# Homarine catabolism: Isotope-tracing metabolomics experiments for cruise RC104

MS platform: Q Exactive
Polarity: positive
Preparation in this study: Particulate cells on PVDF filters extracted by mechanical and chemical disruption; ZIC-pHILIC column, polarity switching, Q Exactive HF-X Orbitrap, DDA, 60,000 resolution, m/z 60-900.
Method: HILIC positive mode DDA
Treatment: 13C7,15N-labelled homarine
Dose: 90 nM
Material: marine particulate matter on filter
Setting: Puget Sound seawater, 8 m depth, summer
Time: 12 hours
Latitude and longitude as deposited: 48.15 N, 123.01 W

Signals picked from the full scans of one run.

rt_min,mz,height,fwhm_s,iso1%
16.06,197.972,1.1e4,90,-
16.06,119.036,7.4e3,80,-
16.06,309.954,6.5e3,17,-
16.08,95.086,9.4e3,95,-
16.11,156.983,2.5e4,61,-
16.11,499.951,7.9e3,51,-
16.11,89.060,7.5e3,28,-
16.11,642.887,7.4e3,10,-
16.11,253.961,6.6e3,28,-
16.11,243.207,6.6e3,17,-
16.13,140.017,6.7e3,74,-
16.16,247.983,8.2e3,37,-
16.16,176.025,7.5e3,44,-
16.18,269.974,1.0e4,78,-
16.18,123.394,1.0e4,15,-
16.18,374.962,7.2e3,8,-
16.18,180.998,7.1e3,18,-
16.18,164.612,7.0e3,18,-
16.18,394.007,7.0e3,13,-
16.22,319.114,1.1e4,65,-
16.22,384.402,9.0e3,48,-
16.22,111.541,7.6e3,25,-
16.22,283.954,6.9e3,40,-
16.22,175.123,6.7e3,17,-
16.25,345.916,8.4e3,10,-
16.25,221.987,7.8e3,20,-
16.25,101.028,7.6e3,8,-
16.27,352.259,1.0e4,94,-
16.27,289.958,8.7e3,38,-
16.27,524.896,8.5e3,39,-
16.27,109.076,7.6e3,74,-
16.30,119.040,1.3e4,34,-
16.30,470.938,7.9e3,39,-
16.30,158.154,7.4e3,69,-
16.30,414.945,7.1e3,14,-
16.32,346.950,1.6e4,54,-
16.32,396.394,9.8e3,145,-
16.32,123.055,7.5e3,35,-
16.34,75.094,8.2e3,25,-
16.34,294.979,8.0e3,13,-
16.34,198.128,7.6e3,24,-
16.37,140.082,8.7e3,45,-
16.37,153.050,7.3e3,7,-
16.39,118.123,7.6e3,27,-
16.39,500.948,6.6e3,14,-
16.41,498.914,1.0e4,170,-
16.41,162.128,8.6e3,11,-
16.41,300.965,7.7e3,17,-
16.41,99.971,7.6e3,60,-
16.41,196.975,6.6e3,41,-
16.44,438.997,1.2e4,43,-
16.44,390.939,1.2e4,44,-
16.44,123.394,1.1e4,17,-
16.44,138.969,1.1e4,29,-
16.44,145.028,7.1e3,44,-
16.46,663.860,8.5e3,28,-
16.49,137.056,8.6e3,91,-
16.49,74.531,6.9e3,11,-
16.53,280.002,1.0e4,22,-
16.53,97.085,8.9e3,127,-
16.53,74.033,7.3e3,32,-
16.55,498.950,1.3e4,41,-
16.55,301.952,9.3e3,105,-
16.55,178.082,8.9e3,32,-
16.55,123.016,7.9e3,7,-
16.55,359.138,7.5e3,35,-
16.55,123.066,7.5e3,10,-
16.55,398.936,7.4e3,12,-
16.58,237.001,1.4e4,18,-
16.58,502.914,1.2e4,64,-
16.58,226.024,6.8e3,14,-
16.60,362.927,6.5e3,11,-
16.62,73.078,8.3e3,74,-
16.62,96.045,7.2e3,24,-
16.62,134.096,7.1e3,8,-
16.62,176.025,7.0e3,10,-
16.64,123.394,9.1e3,7,-
16.67,133.097,3.8e4,29,-
16.67,220.133,1.7e4,80,-
16.67,189.160,9.8e3,15,-
16.67,88.113,9.3e3,129,-
16.67,226.180,6.9e3,42,-
16.69,223.021,1.4e4,148,-
16.71,304.937,1.4e4,20,-
16.71,112.100,9.4e3,25,-
16.71,164.034,7.1e3,8,-
16.74,116.071,2.8e4,31,-
16.74,89.060,9.1e3,49,-
16.76,254.999,1.1e4,104,-
16.78,98.995,3.2e4,338,-
16.78,119.040,1.7e4,17,-
16.78,203.006,1.1e4,64,-
16.78,83.018,1.0e4,69,-
16.78,98.985,8.3e3,20,-
16.78,142.123,8.1e3,35,-
16.78,329.964,6.9e3,16,-
16.81,437.996,2.9e4,413,-
16.81,123.394,1.3e4,19,-
16.81,183.032,1.2e4,155,-
16.81,434.929,1.2e4,39,-
16.81,159.113,1.0e4,29,-
16.81,162.128,8.7e3,68,-
16.81,289.000,7.0e3,7,-
16.83,222.024,1.5e4,41,-
16.83,106.053,8.1e3,20,-
16.86,91.543,1.1e4,32,-
16.86,74.033,8.9e3,9,-
16.88,142.048,1.6e4,9,-
16.88,416.978,9.0e3,83,-
16.88,181.994,8.0e3,20,-
16.88,147.008,7.7e3,99,-
16.88,161.999,7.3e3,14,-
16.88,452.927,6.8e3,14,-
16.90,543.941,8.6e3,42,-
16.90,178.123,6.6e3,47,-
16.90,669.865,6.5e3,24,-
16.92,117.066,8.5e3,116,-
16.92,158.986,8.2e3,51,-
16.92,142.004,8.1e3,41,-
16.95,141.113,7.6e3,12,-
16.95,165.030,7.1e3,19,-
17.00,88.089,8.5e3,21,-
17.00,178.082,8.2e3,36,-
17.02,101.035,9.4e3,47,-
17.02,243.016,9.1e3,54,-
17.02,256.975,7.9e3,72,-
17.04,352.259,1.3e4,76,-
17.04,168.050,1.2e4,18,-
17.04,184.037,1.2e4,179,-
17.04,368.957,1.2e4,144,-
17.04,503.911,1.1e4,59,-
17.04,224.987,1.0e4,81,-
17.04,169.047,6.5e3,18,-
17.07,225.984,7.8e3,97,-
17.07,109.076,7.6e3,10,-
17.07,100.051,6.7e3,10,-
17.09,172.116,1.1e4,265,-
17.09,115.060,1.1e4,74,-
17.12,123.065,1.0e4,106,-
17.12,192.954,8.1e3,58,-
17.12,106.038,7.9e3,10,-
17.12,88.022,7.8e3,15,-
17.12,188.923,6.5e3,15,-
17.14,384.403,7.7e3,68,-
17.14,237.954,7.2e3,14,-
17.14,118.123,6.6e3,8,-
17.15,242.996,8.8e3,92,-
17.15,426.948,8.3e3,63,-
17.15,238.951,7.1e3,32,-
17.15,314.966,6.7e3,12,-
17.18,354.977,8.8e3,182,-
17.18,99.971,8.1e3,35,-
17.20,244.934,8.5e3,19,-
17.20,141.022,7.1e3,26,-
17.22,286.985,8.3e3,81,-
17.25,359.138,7.9e3,28,-
17.27,123.394,1.2e4,8,-
17.27,253.952,9.1e3,306,-
17.27,196.975,8.3e3,71,-
17.27,74.033,7.6e3,20,-
17.27,295.978,7.4e3,8,-
17.27,289.984,7.2e3,15,-
17.27,468.905,6.9e3,12,-
17.30,142.048,1.5e4,26,-
17.30,120.033,1.2e4,51,-
17.30,112.051,7.7e3,21,-
17.30,283.954,7.4e3,7,-
17.32,156.983,2.8e4,25,-
17.32,436.342,7.5e3,32,-
17.32,83.056,6.6e3,17,-
17.34,268.977,8.3e3,36,-
17.34,203.955,7.9e3,17,-
17.34,345.916,7.4e3,31,-
17.34,198.128,6.9e3,28,-
17.36,214.070,1.3e4,10,-
17.36,119.036,7.7e3,26,-
17.36,216.005,7.7e3,12,-
17.39,374.962,9.2e3,26,-
17.39,290.269,9.1e3,18,-
17.39,117.102,8.4e3,49,-
17.39,229.072,7.8e3,11,-
17.39,375.116,7.4e3,63,-
17.39,309.954,7.4e3,32,-
17.39,109.101,6.7e3,15,-
17.41,164.080,1.6e4,14,-
17.41,125.047,1.1e4,99,-
17.41,74.101,8.7e3,30,-
17.43,344.955,1.0e4,95,-
17.43,294.979,8.2e3,11,-
17.46,123.032,3.3e4,38,-
17.46,164.053,1.6e4,21,-
17.46,274.274,1.1e4,45,-
17.46,206.934,1.0e4,88,-
17.46,74.093,8.3e3,11,-
17.46,72.078,7.3e3,20,-
17.46,280.999,7.3e3,27,-
17.48,113.071,9.7e3,101,-
17.48,88.089,8.8e3,27,-
17.48,169.047,7.8e3,19,-
17.48,665.858,7.7e3,10,-
